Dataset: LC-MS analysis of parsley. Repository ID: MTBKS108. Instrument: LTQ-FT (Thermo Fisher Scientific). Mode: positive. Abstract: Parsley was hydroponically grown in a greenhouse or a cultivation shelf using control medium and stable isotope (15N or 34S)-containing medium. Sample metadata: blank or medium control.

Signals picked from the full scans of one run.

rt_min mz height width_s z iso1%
100.36 482.2601 1.1e4 27 - -
100.40 249.2062 2.2e4 23 - -
100.40 850.2509 1.2e4 19 - -
100.43 452.2495 1.2e4 150 - -
100.47 422.2388 1.3e4 118 - -
100.47 542.3180 1.3e4 63 - -
100.50 442.0077 1.5e4 55 - -
100.54 526.1937 3.3e4 31 - -
100.54 480.4375 2.6e4 23 - -
100.54 552.5015 2.0e4 33 - -
100.54 442.0033 1.6e4 25 - -
100.54 849.9938 1.5e4 23 - -
100.54 345.2822 1.5e4 74 - -
100.54 436.2545 1.4e4 67 - -
100.54 1004.5319 1.4e4 53 - -
100.54 580.3334 1.4e4 56 - -
100.54 484.2757 1.4e4 32 - -
100.54 409.2636 1.3e4 25 - -
100.54 530.4055 1.3e4 31 - -
100.54 356.4558 1.2e4 27 - -
100.54 1227.7503 1.2e4 35 - -
100.54 550.3229 1.2e4 165 - -
100.57 392.2282 1.9e4 122 - -
100.57 494.2965 1.5e4 144 - -
100.57 727.5113 1.4e4 17 - -
100.57 566.3179 1.2e4 50 - -
100.57 508.2758 1.2e4 132 - -
100.61 392.2880 7.1e4 27 - -
100.61 480.4484 2.2e4 17 - -
100.61 454.2651 1.9e4 105 - -
100.61 558.3125 1.2e4 90 - -
100.64 613.8950 2.6e4 53 - -
100.64 639.5571 2.2e4 126 - -
100.64 352.1968 1.3e4 138 - -
100.68 484.2757 1.4e4 48 - -
100.68 486.3795 1.2e4 74 - -
100.71 391.2844 3.0e5 29 - -
100.71 249.2061 1.9e4 15 - -
100.71 736.6360 1.7e4 8 - -
100.71 426.2336 1.3e4 75 - -
100.71 478.2651 1.2e4 46 - -
100.75 526.1862 3.4e4 23 - -
100.75 834.5412 2.9e4 88 - -
100.75 428.3374 1.9e4 23 - -
100.75 516.9738 1.2e4 181 - -
100.75 394.2439 1.2e4 61 - -
100.78 581.5704 3.7e4 27 - -
100.78 649.9929 3.3e4 35 - -
100.78 613.8827 2.7e4 21 - -
100.78 736.6493 2.1e4 19 - -
100.78 410.2388 1.7e4 173 - -
100.78 849.9759 1.4e4 16 - -
100.78 502.2677 1.2e4 23 - -
100.82 612.6472 2.5e4 296 - -
100.82 552.5089 2.0e4 53 - -
100.82 1004.5469 1.5e4 17 - -
100.82 492.2809 1.5e4 65 - -
100.82 409.2688 1.4e4 30 - -
100.82 506.2965 1.4e4 21 - -
100.82 470.2601 1.3e4 126 - -
100.85 581.5888 3.6e4 14 - -
100.85 480.4434 2.5e4 53 - -
100.85 736.6727 2.4e4 28 - -
100.85 835.5448 1.6e4 84 - -
100.85 615.7935 1.5e4 268 - -
100.85 510.2915 1.5e4 130 - -
100.85 1354.0018 1.5e4 233 - -
100.85 398.2388 1.4e4 72 - -
100.85 560.7589 1.4e4 296 - -
100.85 524.3071 1.3e4 128 - -
100.85 336.2019 1.3e4 54 - -
100.85 562.0733 1.2e4 210 - -
100.89 249.2062 2.1e4 10 - -
100.89 466.2650 1.9e4 162 - -
100.89 407.2794 1.6e4 12 - -
100.89 522.2915 1.4e4 34 - -
100.89 408.2231 1.4e4 137 - -
100.89 490.3015 1.1e4 50 - -
100.92 581.5582 4.4e4 12 - -
100.92 424.3061 3.1e4 12 1 22
100.92 480.4219 3.0e4 12 - -
100.92 450.2701 2.2e4 141 - -
100.92 356.4443 1.4e4 14 - -
100.92 502.2597 1.3e4 23 - -
100.92 845.0791 1.3e4 241 - -
100.92 432.2596 1.2e4 113 - -
100.95 581.5508 3.1e4 16 - -
100.95 480.4918 1.6e4 294 - -
100.95 690.6093 1.4e4 19 - -
100.99 406.2439 1.4e4 28 - -
100.99 966.1233 1.3e4 231 - -
101.02 480.4332 2.3e4 38 - -
101.02 581.5762 2.2e4 17 - -
101.02 649.9952 2.2e4 13 - -
101.02 698.4559 2.1e4 34 - -
101.02 528.3022 1.4e4 94 - -
101.02 641.5727 1.4e4 107 - -
101.02 512.3070 1.2e4 156 - -
101.02 712.6101 1.2e4 61 - -
101.09 352.3212 6.0e4 21 1 27
101.09 682.6174 3.6e4 21 1 42
101.09 650.0070 3.6e4 30 - -
101.09 228.1960 2.9e4 17 - -
101.09 1104.9836 2.1e4 90 - -
101.09 850.0016 1.8e4 21 - -
101.09 442.0082 1.6e4 11 - -
101.09 472.2756 1.3e4 74 - -
101.13 1348.9230 1.6e4 179 - -
101.13 482.2602 1.4e4 69 - -
101.17 1343.8824 1.3e4 86 - -
101.17 280.2637 1.3e4 11 - -
101.17 606.3495 1.1e4 69 - -
101.21 644.5919 5.2e4 132 - -
101.21 674.4639 3.7e4 13 1 49
101.21 650.0337 3.4e4 16 - -
101.21 506.2966 1.5e4 133 - -
101.21 434.2388 1.2e4 80 - -
101.24 581.6013 4.5e4 11 - -
101.24 526.2123 4.0e4 18 - -
101.24 480.4557 3.4e4 11 - -
101.24 613.9092 3.1e4 13 - -
101.24 736.6853 2.7e4 24 - -
101.24 690.6446 2.5e4 18 - -
101.24 552.5209 2.2e4 40 - -
101.24 442.0213 1.9e4 20 - -
101.24 409.2787 1.7e4 17 - -
101.24 334.8625 1.5e4 47 - -
101.24 356.4706 1.5e4 11 - -
101.24 502.2969 1.4e4 30 - -
101.24 789.3030 1.2e4 22 - -
101.28 581.6157 2.2e4 15 - -
101.28 1105.0270 1.9e4 17 - -
101.28 381.0551 1.4e4 11 - -
101.28 953.8604 1.3e4 123 - -
101.28 602.3390 1.3e4 138 - -
101.31 1286.1719 3.0e4 107 - -
101.31 409.2839 1.5e4 20 - -
101.31 448.2546 1.5e4 109 - -
101.31 668.6111 1.3e4 84 - -
101.31 376.2331 1.2e4 94 - -
101.35 614.7411 3.0e4 298 - -
101.35 675.7513 1.8e4 298 - -
101.38 1251.1528 1.8e4 80 - -
101.42 526.1933 4.5e4 16 - -
101.42 650.0058 4.1e4 12 - -
101.42 613.8958 3.0e4 16 - -
101.42 1381.2162 2.9e4 55 - -
101.42 736.6704 2.6e4 12 - -
101.42 356.4583 1.4e4 44 - -
101.42 381.0393 1.4e4 25 - -
101.42 789.2870 1.4e4 10 - -
101.45 526.2005 3.6e4 35 - -
101.45 690.6310 2.7e4 12 - -
101.45 409.2650 1.6e4 20 - -
101.45 425.0061 1.2e4 16 - -
101.48 1287.1749 3.2e4 121 - -
101.48 512.4679 1.3e4 25 - -
101.48 334.8542 1.3e4 18 - -
101.52 336.3261 5.4e5 14 1 20
101.52 398.2329 3.6e4 14 - -
101.52 552.5026 2.5e4 21 - -
101.52 427.2458 2.4e4 18 - -
101.52 442.0045 2.1e4 20 - -
101.52 707.6670 2.0e4 12 1 49
101.52 405.2638 1.9e4 10 - -
101.52 376.3188 1.7e4 16 - -
101.52 1004.5285 1.4e4 19 - -
101.52 428.2492 1.3e4 44 - -
101.52 502.2761 1.2e4 20 - -
101.55 422.2904 5.4e4 16 1 27
101.55 1381.2463 2.5e4 13 - -
101.55 674.4842 2.2e4 128 - -
101.55 384.3473 1.6e4 44 - -
101.55 502.2889 1.5e4 14 - -
101.55 436.3061 1.4e4 12 - -
101.55 409.2726 1.4e4 37 - -
101.55 381.0482 1.2e4 39 - -
101.58 526.2075 3.8e4 12 - -
101.58 748.6444 2.4e4 298 - -
101.58 673.2219 2.3e4 296 - -
101.58 480.4602 1.9e4 16 - -
101.58 481.7790 1.3e4 291 - -
101.58 464.2495 1.3e4 130 - -
101.62 520.4644 1.5e4 296 - -
101.62 334.8578 1.5e4 39 - -
101.62 519.2124 1.4e4 204 - -
101.62 424.3060 1.4e4 19 - -
101.62 642.4947 1.3e4 120 - -
101.62 667.1773 1.2e4 31 - -
101.62 645.5947 1.2e4 136 - -
101.65 702.2148 7.4e4 31 1 47
101.65 480.4462 2.6e4 25 - -
101.65 502.2838 1.4e4 56 - -
101.65 326.3056 1.2e4 16 - -
101.69 581.5893 4.0e4 35 - -
101.69 650.0110 3.4e4 25 - -
101.69 552.5099 2.1e4 52 - -
101.69 850.0075 1.8e4 39 - -
101.69 442.0101 1.7e4 52 - -
101.69 1004.5469 1.3e4 21 - -
